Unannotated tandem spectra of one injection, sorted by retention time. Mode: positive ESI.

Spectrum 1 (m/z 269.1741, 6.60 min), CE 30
76.9333:1.000,
203.6937:0.911,
117.9621:0.803,
77.7158:0.777,
57.5021:0.768,
103.1699:0.742,
70.7510:0.741,
65.7545:0.707

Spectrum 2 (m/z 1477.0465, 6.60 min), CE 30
508.0662:1.000,
184.0731:0.892,
1077.2163:0.865,
425.9513:0.861

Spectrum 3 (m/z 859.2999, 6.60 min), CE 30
184.0738:1.000,
185.5906:0.618,
330.9287:0.543,
95.4428:0.506,
121.5473:0.499,
93.5833:0.484

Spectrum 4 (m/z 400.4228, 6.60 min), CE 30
325.8656:1.000,
95.0855:0.962,
337.6860:0.901,
298.8741:0.803

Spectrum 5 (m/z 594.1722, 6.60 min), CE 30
93.0069:1.000,
158.8145:0.995,
392.6575:0.977,
393.1447:0.873

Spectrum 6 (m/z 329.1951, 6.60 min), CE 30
286.6179:1.000,
219.3886:0.919,
97.3314:0.860,
50.1853:0.819,
195.9214:0.783,
91.5435:0.776,
260.7618:0.755,
89.1351:0.718

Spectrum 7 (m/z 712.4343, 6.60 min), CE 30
97.9569:1.000,
267.9541:0.802,
465.5693:0.747,
423.0448:0.703

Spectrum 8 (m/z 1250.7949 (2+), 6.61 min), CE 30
184.0732:1.000,
665.4537:0.337,
524.3158:0.210,
848.5165:0.175,
789.4484:0.146,
666.4579:0.120,
826.5331:0.119,
849.5180:0.102,
790.4478:0.072,
525.3207:0.065,
827.5469:0.055

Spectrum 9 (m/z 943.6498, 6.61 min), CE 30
184.0731:1.000,
826.5457:0.074,
524.3133:0.067,
184.0525:0.050,
301.0119:0.046,
125.0004:0.040

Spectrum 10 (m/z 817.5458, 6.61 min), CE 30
184.0732:1.000,
185.0771:0.217,
186.0778:0.141

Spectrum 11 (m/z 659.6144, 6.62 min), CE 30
123.6249:1.000,
91.7542:0.958,
75.8035:0.872

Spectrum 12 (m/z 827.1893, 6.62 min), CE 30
184.0733:1.000,
185.0766:0.043

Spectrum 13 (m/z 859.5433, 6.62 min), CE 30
184.0737:1.000,
688.8229:0.682,
221.8967:0.668,
831.9019:0.586

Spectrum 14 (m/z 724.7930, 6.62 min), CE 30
248.7827:1.000,
533.4949:0.992,
702.7348:0.963,
367.0020:0.931,
430.6581:0.910,
347.0200:0.857

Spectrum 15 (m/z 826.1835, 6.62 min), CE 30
184.0734:1.000

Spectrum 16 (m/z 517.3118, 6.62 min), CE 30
249.6172:1.000,
407.7212:0.993,
108.4356:0.991,
338.5276:0.924,
159.4348:0.921,
81.4085:0.904,
55.4380:0.858

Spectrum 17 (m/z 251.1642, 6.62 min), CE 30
78.6551:1.000,
74.4648:0.995,
80.2369:0.959,
157.2721:0.920

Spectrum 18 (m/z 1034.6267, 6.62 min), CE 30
407.1197:1.000,
674.7094:0.992,
658.4075:0.953,
292.7312:0.937,
124.9765:0.876

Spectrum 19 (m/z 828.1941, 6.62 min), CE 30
184.0734:1.000,
185.0766:0.141

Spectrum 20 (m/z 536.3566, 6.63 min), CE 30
72.9856:1.000,
57.4357:0.974,
424.3459:0.962,
84.0029:0.906

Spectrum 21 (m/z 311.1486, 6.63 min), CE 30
104.3849:1.000,
90.2940:0.929,
97.0042:0.885

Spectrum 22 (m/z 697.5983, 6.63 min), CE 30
74.7041:1.000,
213.3033:0.919,
83.0310:0.860

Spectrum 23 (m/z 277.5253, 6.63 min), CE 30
54.4431:1.000,
246.8335:0.993,
90.1898:0.991,
73.0590:0.982,
67.8010:0.938,
60.6606:0.898

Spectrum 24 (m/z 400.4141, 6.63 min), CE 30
271.8630:1.000,
126.5994:0.871,
140.5425:0.849,
51.9756:0.777,
104.7492:0.753,
55.1966:0.745,
52.8034:0.697

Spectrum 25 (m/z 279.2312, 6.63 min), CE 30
149.0233:1.000,
53.6735:0.081,
199.3357:0.071,
85.8095:0.070

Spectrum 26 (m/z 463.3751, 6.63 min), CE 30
276.1212:1.000,
237.2920:0.965,
164.8812:0.931,
141.0842:0.897,
174.9664:0.896

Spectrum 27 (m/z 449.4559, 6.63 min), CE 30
324.1118:1.000,
53.2198:0.967,
137.1431:0.922,
63.8123:0.921

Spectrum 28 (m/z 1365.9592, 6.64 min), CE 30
184.0731:1.000,
826.5359:0.079

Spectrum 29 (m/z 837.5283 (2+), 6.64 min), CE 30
184.0732:1.000,
524.3115:0.078,
666.4582:0.062,
665.4536:0.054

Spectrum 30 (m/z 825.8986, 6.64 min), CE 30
184.0733:1.000

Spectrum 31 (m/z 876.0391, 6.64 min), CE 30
216.1237:1.000,
857.5549:0.965,
166.1592:0.872,
202.1078:0.509,
120.0577:0.419,
858.0417:0.396,
123.1168:0.340,
531.0226:0.305,
805.8516:0.300,
859.4309:0.286,
212.0298:0.271,
241.9397:0.266,
297.1701:0.260

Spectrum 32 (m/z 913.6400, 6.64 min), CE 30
184.0739:1.000,
644.8402:0.320,
170.1967:0.290,
381.8391:0.286,
155.0328:0.256

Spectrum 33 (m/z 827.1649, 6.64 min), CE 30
184.0733:1.000,
185.0766:0.044

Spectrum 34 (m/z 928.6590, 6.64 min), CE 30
184.0732:1.000,
286.1244:0.315,
105.2855:0.313

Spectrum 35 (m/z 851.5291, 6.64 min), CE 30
184.0731:1.000,
668.4673:0.978,
146.9817:0.780,
667.4586:0.643,
666.4604:0.374,
792.4628:0.211,
258.1010:0.162,
148.9868:0.156,
472.3691:0.153,
257.7549:0.142

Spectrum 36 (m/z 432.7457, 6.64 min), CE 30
341.1791:1.000,
75.6911:0.330,
56.7533:0.318,
155.6343:0.301,
64.2569:0.298

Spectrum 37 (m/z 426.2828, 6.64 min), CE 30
354.1780:1.000,
109.7980:0.908

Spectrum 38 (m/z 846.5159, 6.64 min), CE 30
184.0731:1.000,
524.3118:0.278,
525.3165:0.201,
341.1798:0.129,
656.8965:0.060,
131.0860:0.055,
732.0176:0.054,
495.4459:0.052,
432.3524:0.051,
488.0074:0.046

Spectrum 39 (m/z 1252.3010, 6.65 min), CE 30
184.0730:1.000,
524.3134:0.197,
666.4547:0.174,
525.3210:0.144,
185.0761:0.121,
146.9809:0.083,
665.4608:0.079,
849.5176:0.078,
167.1454:0.067,
1192.3145:0.060

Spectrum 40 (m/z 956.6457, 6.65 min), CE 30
184.0738:1.000,
276.6959:0.355,
602.9573:0.334,
307.0598:0.318,
116.1581:0.283

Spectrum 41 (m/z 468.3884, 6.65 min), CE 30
86.9630:1.000,
188.9433:0.917,
406.0782:0.913,
202.1351:0.898

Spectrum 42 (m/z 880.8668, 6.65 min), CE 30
656.0247:1.000,
286.2566:0.908,
732.4417:0.882,
742.4956:0.784

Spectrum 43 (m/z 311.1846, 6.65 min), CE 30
124.2168:1.000,
89.4824:0.762,
81.6689:0.730

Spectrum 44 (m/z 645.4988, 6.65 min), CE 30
87.7293:1.000,
297.7565:0.967,
498.0319:0.950,
482.7323:0.931,
114.7771:0.907,
84.6611:0.885,
71.2010:0.864

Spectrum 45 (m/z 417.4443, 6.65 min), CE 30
248.4143:1.000,
180.9205:0.953,
59.8168:0.926

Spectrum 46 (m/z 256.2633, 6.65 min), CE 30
256.2630:1.000,
193.1244:0.189,
100.0199:0.155,
77.9829:0.146

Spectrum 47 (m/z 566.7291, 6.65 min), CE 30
361.0268:1.000,
137.6828:0.922,
76.8860:0.863

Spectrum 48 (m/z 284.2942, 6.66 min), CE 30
284.2951:1.000,
211.8824:0.377

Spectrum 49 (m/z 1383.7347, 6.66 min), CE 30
469.0556:1.000,
311.6690:0.982,
345.3730:0.934,
182.1196:0.921,
468.9778:0.921,
268.2072:0.914,
347.2768:0.844

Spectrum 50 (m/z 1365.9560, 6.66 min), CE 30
184.0731:1.000,
185.0764:0.128

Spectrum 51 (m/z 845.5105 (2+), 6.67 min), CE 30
524.3152:1.000,
184.0736:0.947,
864.4850:0.309,
525.3177:0.284,
341.1782:0.240,
359.2569:0.140,
1000.5045:0.136,
221.6173:0.126,
662.4882:0.122,
185.3531:0.108

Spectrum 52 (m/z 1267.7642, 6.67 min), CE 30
524.3127:1.000,
184.0729:0.732,
525.3171:0.147,
705.2398:0.086,
167.8145:0.084,
483.8808:0.073

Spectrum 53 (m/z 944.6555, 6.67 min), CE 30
184.0731:1.000,
302.0106:0.145,
524.3156:0.088,
185.0759:0.071,
525.3201:0.058,
125.0003:0.045,
465.2342:0.042,
443.3435:0.041

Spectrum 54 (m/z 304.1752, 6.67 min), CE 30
61.3313:1.000,
148.9076:0.995,
90.6210:0.947,
247.9973:0.893,
233.7647:0.870,
166.2267:0.862

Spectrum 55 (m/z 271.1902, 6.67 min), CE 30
87.9314:1.000,
56.4895:0.921,
54.8069:0.883,
88.4491:0.830,
159.0674:0.809

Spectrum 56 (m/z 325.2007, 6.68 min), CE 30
100.3321:1.000,
142.8876:0.809

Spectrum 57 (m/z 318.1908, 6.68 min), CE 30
99.0439:1.000,
99.8799:0.531,
101.0596:0.495,
298.0879:0.489,
114.0739:0.488,
73.0748:0.428

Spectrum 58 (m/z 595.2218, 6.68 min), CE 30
130.5860:1.000,
117.1563:0.980,
351.5333:0.959,
124.6524:0.928,
81.1163:0.918,
137.6580:0.901,
170.3589:0.895,
127.1793:0.857

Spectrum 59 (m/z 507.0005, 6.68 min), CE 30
77.0209:1.000,
116.0841:0.975,
395.7764:0.951,
87.7986:0.949,
79.4371:0.918,
108.7245:0.875,
55.6891:0.848

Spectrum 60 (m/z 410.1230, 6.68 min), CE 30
94.7999:1.000,
116.0642:0.928,
61.2582:0.896,
90.7405:0.758

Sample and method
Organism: Caenorhabditis elegans
Mass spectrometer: Thermo Orbitrap ID-X Tribrid
Genotype: wild type
Medium: NGM plates with OP50, 51 mM NaCl
Time: day 1 adult
Material: whole worms (day 1 adults)
Method: positive mode lipidomics, C18
Sample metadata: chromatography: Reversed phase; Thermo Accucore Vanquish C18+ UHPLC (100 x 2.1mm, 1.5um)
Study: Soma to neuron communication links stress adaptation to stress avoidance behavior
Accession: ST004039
